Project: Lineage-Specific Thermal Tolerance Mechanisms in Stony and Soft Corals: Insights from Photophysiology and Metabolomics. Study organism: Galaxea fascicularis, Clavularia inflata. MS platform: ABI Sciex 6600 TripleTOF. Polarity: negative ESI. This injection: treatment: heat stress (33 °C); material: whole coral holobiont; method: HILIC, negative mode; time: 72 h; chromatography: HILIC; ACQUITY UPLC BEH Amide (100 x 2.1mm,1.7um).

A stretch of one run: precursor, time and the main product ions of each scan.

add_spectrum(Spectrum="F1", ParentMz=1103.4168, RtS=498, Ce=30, mz_values=[156.198, 156.837, 157.120, 405.141, 405.157], intensity_values=[276, 276, 138, 999, 333])

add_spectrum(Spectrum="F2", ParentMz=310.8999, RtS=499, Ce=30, mz_values=[59.017, 214.910, 232.926, 274.877, 292.889], intensity_values=[31, 75, 230, 999, 37])

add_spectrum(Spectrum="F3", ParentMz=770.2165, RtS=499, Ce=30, mz_values=[61.989, 707.229, 770.211], intensity_values=[85, 115, 999])

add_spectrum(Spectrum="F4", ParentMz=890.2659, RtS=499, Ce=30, mz_values=[828.097, 890.260], intensity_values=[70, 999])

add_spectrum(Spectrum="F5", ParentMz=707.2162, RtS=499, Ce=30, mz_values=[59.013, 85.033, 557.180, 707.222], intensity_values=[31, 15, 104, 999])

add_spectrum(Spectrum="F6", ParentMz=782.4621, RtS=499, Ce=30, mz_values=[61.988, 782.465], intensity_values=[22, 999])

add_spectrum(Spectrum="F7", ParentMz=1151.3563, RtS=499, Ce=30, mz_values=[827.249, 989.323, 1031.287, 1031.311, 1031.334, 1042.588, 1133.349, 1133.376, 1151.372], intensity_values=[339, 370, 284, 731, 322, 475, 928, 288, 999])

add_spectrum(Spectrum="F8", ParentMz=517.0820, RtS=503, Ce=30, mz_values=[59.016, 141.019, 222.128, 223.981, 224.787, 225.747, 226.134, 265.147, 390.908, 416.900, 418.752, 418.767, 420.783, 434.910, 438.828, 438.896, 454.828, 454.840, 472.835, 480.804, 498.803], intensity_values=[15, 26, 13, 13, 13, 16, 13, 999, 21, 18, 13, 43, 12, 18, 36, 18, 28, 23, 14, 19, 23])

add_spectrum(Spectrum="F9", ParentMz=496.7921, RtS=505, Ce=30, mz_values=[60.992, 61.991, 238.883, 238.895, 318.855, 396.816, 396.932, 398.812, 398.828, 416.820, 418.892, 436.836, 452.837, 460.770, 460.834], intensity_values=[73, 183, 216, 432, 83, 185, 278, 372, 93, 190, 286, 97, 198, 999, 300])

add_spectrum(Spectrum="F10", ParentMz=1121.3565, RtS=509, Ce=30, mz_values=[161.046, 503.155, 503.168, 665.212, 797.243, 797.280, 899.261, 899.303, 959.270, 959.302, 959.331, 1001.302, 1043.323, 1121.371], intensity_values=[35, 93, 31, 501, 39, 157, 166, 166, 129, 473, 172, 307, 224, 999])

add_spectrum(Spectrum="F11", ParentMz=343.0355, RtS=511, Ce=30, mz_values=[59.015, 78.957, 97.028, 178.948, 216.970, 260.880, 280.912, 283.252, 283.264], intensity_values=[313, 271, 334, 999, 450, 329, 455, 114, 685])

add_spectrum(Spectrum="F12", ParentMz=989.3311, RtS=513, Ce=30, mz_values=[665.195, 665.235, 737.248, 767.264, 827.260, 869.231, 869.252, 869.275, 899.307, 900.197, 929.290, 989.316], intensity_values=[433, 247, 456, 133, 750, 212, 141, 999, 198, 216, 219, 773])

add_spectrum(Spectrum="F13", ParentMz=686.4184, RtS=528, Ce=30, mz_values=[59.015, 141.017, 611.239, 642.393, 668.815, 686.421], intensity_values=[31, 7, 44, 177, 46, 999])

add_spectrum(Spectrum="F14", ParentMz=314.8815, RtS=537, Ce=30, mz_values=[59.017, 61.989, 91.022, 116.929, 117.007, 140.980, 158.896, 194.908, 200.935, 214.927, 214.982, 233.932, 236.932, 248.980, 252.886, 254.882, 255.231, 258.919, 260.874, 278.863, 278.878, 296.842], intensity_values=[34, 999, 22, 187, 46, 81, 81, 60, 38, 25, 86, 52, 39, 67, 136, 55, 51, 41, 41, 59, 220, 44])

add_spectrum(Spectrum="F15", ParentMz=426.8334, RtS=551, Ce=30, mz_values=[59.016, 234.910, 300.922, 337.911, 344.873, 390.876], intensity_values=[319, 196, 111, 999, 119, 253])

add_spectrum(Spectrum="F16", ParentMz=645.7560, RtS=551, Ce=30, mz_values=[59.015, 141.017, 574.757], intensity_values=[600, 124, 999])

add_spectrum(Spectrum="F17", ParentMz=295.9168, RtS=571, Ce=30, mz_values=[61.989, 112.009, 235.912, 259.878], intensity_values=[999, 157, 341, 358])

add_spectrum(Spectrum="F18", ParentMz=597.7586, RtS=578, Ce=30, mz_values=[59.016, 61.990, 141.019, 265.148, 266.145, 481.774, 483.805, 530.773, 561.825], intensity_values=[366, 188, 824, 282, 424, 190, 763, 999, 617])

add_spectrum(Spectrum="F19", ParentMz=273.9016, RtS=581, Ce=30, mz_values=[59.014, 61.989, 99.927, 100.924, 116.928, 117.928, 159.894, 176.903, 177.904, 219.858, 237.860, 237.876, 255.869, 255.892], intensity_values=[14, 14, 73, 74, 999, 883, 554, 12, 227, 122, 117, 220, 171, 20])

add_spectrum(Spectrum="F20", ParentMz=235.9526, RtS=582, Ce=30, mz_values=[61.989], intensity_values=[999])

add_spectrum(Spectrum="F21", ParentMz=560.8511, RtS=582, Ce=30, mz_values=[59.016, 141.016, 248.977, 248.993, 265.144, 337.912, 398.873, 471.953, 480.823, 524.782], intensity_values=[14, 22, 220, 44, 15, 803, 37, 999, 10, 53])

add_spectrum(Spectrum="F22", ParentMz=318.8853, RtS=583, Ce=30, mz_values=[42.999, 59.017, 128.035, 145.064, 145.099, 154.948, 176.973, 238.901, 282.888, 282.955, 300.913], intensity_values=[88, 104, 76, 738, 741, 999, 90, 511, 113, 505, 351])

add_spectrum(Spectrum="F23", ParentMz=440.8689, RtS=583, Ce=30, mz_values=[59.019, 96.957, 265.149, 266.150, 267.145, 338.862, 340.891, 342.955, 360.873, 360.895, 378.851, 386.825, 396.855, 404.825, 404.867, 422.841, 422.870], intensity_values=[22, 28, 999, 187, 611, 87, 51, 70, 54, 90, 37, 37, 38, 83, 153, 76, 278])

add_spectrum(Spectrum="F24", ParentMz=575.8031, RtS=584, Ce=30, mz_values=[43.003, 539.764], intensity_values=[282, 999])

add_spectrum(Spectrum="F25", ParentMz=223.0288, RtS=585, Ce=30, mz_values=[100.972, 138.930, 138.947, 163.056, 182.924], intensity_values=[196, 536, 153, 415, 999])

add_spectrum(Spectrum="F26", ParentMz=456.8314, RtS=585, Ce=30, mz_values=[43.000, 59.014, 322.850, 358.836, 376.834, 394.816, 402.869, 420.783, 420.808, 420.835], intensity_values=[64, 58, 70, 110, 113, 154, 39, 119, 80, 999])

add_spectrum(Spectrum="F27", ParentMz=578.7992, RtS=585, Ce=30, mz_values=[141.020, 478.810, 478.829, 500.785, 516.812, 542.776, 542.809], intensity_values=[40, 149, 149, 380, 77, 999, 115])

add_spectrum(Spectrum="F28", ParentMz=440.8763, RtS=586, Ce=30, mz_values=[43.000, 265.147, 266.146, 266.161, 267.144, 340.863, 360.887, 374.842, 386.919, 404.900, 422.857], intensity_values=[52, 999, 130, 20, 734, 318, 23, 24, 73, 74, 304])

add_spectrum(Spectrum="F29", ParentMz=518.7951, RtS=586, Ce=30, mz_values=[43.002, 265.145, 265.157, 267.154, 400.820, 440.830, 456.816, 456.831, 464.809, 464.867, 482.767, 482.808, 482.844, 500.796, 500.840], intensity_values=[23, 513, 171, 829, 700, 220, 75, 150, 189, 452, 615, 768, 999, 78, 235])

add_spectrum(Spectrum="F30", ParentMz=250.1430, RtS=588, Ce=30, mz_values=[61.989, 235.125, 250.145], intensity_values=[97, 50, 999])

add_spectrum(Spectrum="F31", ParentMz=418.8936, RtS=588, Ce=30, mz_values=[59.013, 219.066, 274.885, 318.884, 336.862, 336.900, 338.850, 338.866, 340.877, 358.869, 382.848, 382.878, 382.925, 400.848, 400.886], intensity_values=[143, 276, 619, 999, 171, 385, 258, 172, 689, 441, 274, 639, 91, 373, 93])

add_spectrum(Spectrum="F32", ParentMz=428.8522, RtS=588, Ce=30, mz_values=[59.015, 96.972, 116.925, 254.876, 254.889, 314.845, 392.893], intensity_values=[885, 142, 934, 690, 919, 511, 999])

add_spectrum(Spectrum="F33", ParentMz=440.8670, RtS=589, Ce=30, mz_values=[59.017, 265.150, 266.150, 267.144, 274.878, 280.906, 320.877, 322.877, 340.873, 374.840, 378.839, 378.851, 404.827, 404.844, 404.870, 404.947, 422.853, 422.871], intensity_values=[15, 999, 159, 560, 32, 11, 47, 12, 216, 38, 101, 25, 65, 111, 98, 26, 207, 423])

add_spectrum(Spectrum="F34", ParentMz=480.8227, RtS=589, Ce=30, mz_values=[42.999, 265.146, 344.919, 362.848, 362.869, 380.859, 382.866, 398.857, 400.882, 402.837, 418.852, 426.890, 444.795, 444.842, 444.879, 444.898, 462.816, 462.843, 462.880], intensity_values=[58, 617, 21, 234, 42, 65, 44, 33, 89, 134, 182, 46, 94, 999, 71, 71, 36, 168, 72])

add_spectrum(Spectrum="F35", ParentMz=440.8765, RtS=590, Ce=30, mz_values=[42.999, 43.003, 59.015, 265.147, 266.153, 267.147, 318.884, 340.847, 340.867, 340.881, 358.878, 360.866, 360.888, 362.918, 378.847, 378.890, 386.918, 404.835, 404.861, 404.900, 422.820, 422.864], intensity_values=[12, 20, 14, 999, 253, 699, 22, 34, 73, 90, 35, 35, 35, 23, 101, 65, 24, 202, 37, 37, 13, 763])

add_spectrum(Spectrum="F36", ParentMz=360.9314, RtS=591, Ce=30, mz_values=[42.005, 43.000, 59.014, 96.959, 187.075, 257.926, 260.928, 261.908, 265.149, 276.881, 278.945, 280.902, 280.918, 282.895, 282.959, 294.891, 298.865, 340.896, 342.870, 342.891, 342.910, 342.924], intensity_values=[35, 188, 198, 73, 54, 161, 96, 80, 999, 316, 108, 46, 50, 152, 50, 102, 214, 55, 165, 37, 55, 55])

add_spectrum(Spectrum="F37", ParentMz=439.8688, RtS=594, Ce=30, mz_values=[43.003, 96.959, 265.146, 266.149, 274.868, 318.898, 319.882, 338.838, 339.868, 385.832, 385.856, 403.838, 403.856, 421.810, 421.863, 421.883], intensity_values=[11, 25, 999, 971, 19, 17, 12, 15, 34, 37, 16, 68, 17, 10, 194, 61])

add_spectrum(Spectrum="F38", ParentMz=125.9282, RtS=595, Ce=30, mz_values=[41.999, 50.005, 61.990, 63.993, 97.936, 125.929], intensity_values=[999, 12, 14, 55, 24, 79])

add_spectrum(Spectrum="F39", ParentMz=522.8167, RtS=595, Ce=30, mz_values=[43.000, 108.989, 265.153, 375.825, 419.859, 442.851, 468.832, 486.827, 486.855, 486.889, 504.812], intensity_values=[192, 210, 131, 156, 329, 369, 435, 354, 995, 999, 886])

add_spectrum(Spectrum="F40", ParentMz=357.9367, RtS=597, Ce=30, mz_values=[61.989, 214.920, 232.925, 258.922, 274.875, 274.883, 292.891, 339.867], intensity_values=[999, 17, 12, 336, 24, 10, 16, 56])

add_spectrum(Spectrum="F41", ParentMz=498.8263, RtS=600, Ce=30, mz_values=[194.902, 248.979, 265.139, 302.931, 325.182, 384.843, 398.849, 418.816, 418.850, 420.869, 422.859, 436.820, 440.836, 444.814, 444.832, 444.855, 462.801, 462.820, 462.899, 480.776, 480.825, 480.850], intensity_values=[207, 847, 127, 76, 432, 107, 88, 384, 123, 292, 152, 126, 127, 116, 269, 338, 277, 999, 118, 120, 411, 81])

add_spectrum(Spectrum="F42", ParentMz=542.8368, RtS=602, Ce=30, mz_values=[265.147, 364.901, 395.887, 396.855, 412.820, 421.867, 423.857, 442.819, 462.811, 466.860, 480.805, 480.828, 480.863, 488.818, 488.914, 506.809, 506.836, 506.855, 506.887, 524.775, 524.828, 524.887], intensity_values=[720, 64, 84, 73, 85, 170, 69, 53, 174, 159, 129, 55, 55, 223, 56, 769, 85, 168, 38, 58, 999, 58])

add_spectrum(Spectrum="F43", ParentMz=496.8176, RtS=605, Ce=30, mz_values=[61.990, 116.929, 146.964, 194.903, 396.859, 400.871, 416.817, 442.832, 460.806, 460.828, 460.896, 478.804, 478.824, 478.844], intensity_values=[468, 168, 63, 217, 515, 207, 211, 435, 666, 610, 999, 226, 961, 340])

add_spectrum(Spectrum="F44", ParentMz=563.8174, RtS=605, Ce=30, mz_values=[265.154, 266.151, 472.947, 483.817, 487.872, 487.882, 509.833, 509.885, 527.830, 545.787, 545.809, 545.837, 545.872], intensity_values=[126, 56, 75, 151, 95, 38, 97, 58, 999, 60, 191, 20, 272])

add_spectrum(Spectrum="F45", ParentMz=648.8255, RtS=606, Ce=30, mz_values=[61.990, 462.855, 501.839, 527.806, 527.839, 527.858, 545.862, 570.816, 586.822, 594.787, 594.819, 594.881, 594.941, 612.770, 612.799, 612.834, 630.736, 630.780, 630.816, 630.843, 630.885, 630.958], intensity_values=[85, 103, 322, 147, 220, 110, 112, 267, 116, 78, 117, 195, 156, 198, 109, 475, 80, 241, 999, 301, 166, 80])

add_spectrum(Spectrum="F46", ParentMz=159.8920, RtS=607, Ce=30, mz_values=[42.000, 59.013, 61.988, 65.020, 66.009, 78.963, 90.011, 99.925, 159.890], intensity_values=[66, 71, 999, 27, 234, 60, 128, 368, 59])

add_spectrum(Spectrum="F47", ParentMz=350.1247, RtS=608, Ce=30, mz_values=[61.990, 96.960, 233.932, 265.147, 266.154, 287.918, 331.918], intensity_values=[20, 66, 11, 999, 26, 22, 10])

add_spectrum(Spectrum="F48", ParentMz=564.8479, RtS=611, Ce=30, mz_values=[61.988, 146.957, 414.816, 443.837, 444.842, 463.847, 484.810, 488.852, 502.832, 502.851, 510.829, 528.779, 528.798, 528.836, 528.858, 546.758, 546.807, 546.837, 546.858, 546.872, 546.882, 547.037], intensity_values=[54, 83, 559, 72, 193, 197, 403, 253, 103, 154, 155, 53, 315, 999, 158, 107, 267, 107, 428, 428, 107, 214])

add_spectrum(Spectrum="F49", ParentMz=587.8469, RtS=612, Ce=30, mz_values=[146.961, 320.845, 388.879, 406.901, 422.862, 449.969, 466.827, 466.873, 468.864, 488.852, 507.835, 525.815, 525.837, 551.777, 551.806, 551.832, 551.862, 551.882, 551.909, 569.815, 569.844, 569.892], intensity_values=[79, 41, 46, 78, 59, 82, 83, 999, 63, 85, 156, 106, 88, 90, 185, 439, 66, 93, 54, 90, 423, 55])

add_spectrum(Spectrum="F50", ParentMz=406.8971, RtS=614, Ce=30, mz_values=[59.015, 61.989, 110.980, 146.964, 194.910, 197.083, 227.090, 258.920, 265.149, 274.872, 303.888, 303.925, 303.936, 326.866, 344.924, 352.969, 370.881, 370.930, 388.905, 388.927, 389.245, 389.281], intensity_values=[999, 461, 91, 243, 91, 91, 131, 314, 176, 180, 189, 165, 104, 353, 161, 163, 83, 376, 545, 460, 171, 86])

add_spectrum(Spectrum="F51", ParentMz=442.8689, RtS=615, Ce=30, mz_values=[43.000, 59.017, 61.988, 146.965, 242.094, 265.153, 282.954, 327.790, 339.872, 340.883, 358.847, 361.903, 362.831, 362.875, 368.988, 380.853, 406.857, 406.874, 406.936, 406.962, 424.858, 424.903], intensity_values=[47, 45, 156, 602, 58, 93, 160, 93, 177, 63, 47, 71, 71, 59, 60, 62, 200, 86, 151, 50, 999, 169])

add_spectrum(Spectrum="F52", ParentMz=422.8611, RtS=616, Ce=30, mz_values=[43.002, 59.014, 61.989, 242.106, 274.882, 275.878, 275.890, 299.018, 319.890, 337.895, 338.894, 338.921, 342.835, 359.872, 360.854, 360.884, 360.934, 361.855, 386.849, 386.876, 386.930, 404.897], intensity_values=[83, 208, 51, 68, 161, 155, 175, 91, 678, 218, 77, 53, 134, 60, 60, 60, 207, 60, 334, 62, 999, 355])

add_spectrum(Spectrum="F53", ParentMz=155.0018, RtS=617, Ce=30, mz_values=[59.015, 76.971, 136.937], intensity_values=[999, 70, 38])

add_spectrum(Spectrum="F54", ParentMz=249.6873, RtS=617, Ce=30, mz_values=[249.969, 249.980], intensity_values=[372, 999])

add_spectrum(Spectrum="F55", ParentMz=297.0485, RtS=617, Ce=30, mz_values=[59.014, 61.986, 264.978], intensity_values=[393, 242, 999])

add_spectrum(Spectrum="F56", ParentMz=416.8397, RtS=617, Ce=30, mz_values=[59.014, 60.992, 265.151, 274.882, 340.864, 380.803], intensity_values=[741, 220, 307, 468, 999, 184])

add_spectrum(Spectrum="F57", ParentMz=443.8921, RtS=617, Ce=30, mz_values=[61.989, 340.870, 340.888, 358.876, 425.843], intensity_values=[249, 584, 292, 999, 544])

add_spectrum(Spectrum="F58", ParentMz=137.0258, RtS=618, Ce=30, mz_values=[41.015, 41.999, 65.999, 76.971, 99.929], intensity_values=[225, 341, 999, 924, 966])

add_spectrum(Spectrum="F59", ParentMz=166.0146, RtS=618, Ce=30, mz_values=[45.995, 92.024, 135.044, 136.058], intensity_values=[145, 411, 249, 999])

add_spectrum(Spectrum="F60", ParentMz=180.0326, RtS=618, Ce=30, mz_values=[59.011, 61.988, 79.955, 135.049], intensity_values=[709, 999, 825, 804])

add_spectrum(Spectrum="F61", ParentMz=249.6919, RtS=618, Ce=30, mz_values=[249.978], intensity_values=[999])

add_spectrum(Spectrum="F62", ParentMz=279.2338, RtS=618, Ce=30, mz_values=[61.989, 154.916, 242.901, 260.915, 260.930], intensity_values=[341, 231, 96, 999, 300])

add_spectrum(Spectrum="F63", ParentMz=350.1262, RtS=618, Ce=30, mz_values=[61.991, 96.961, 265.145, 266.151], intensity_values=[30, 74, 999, 92])
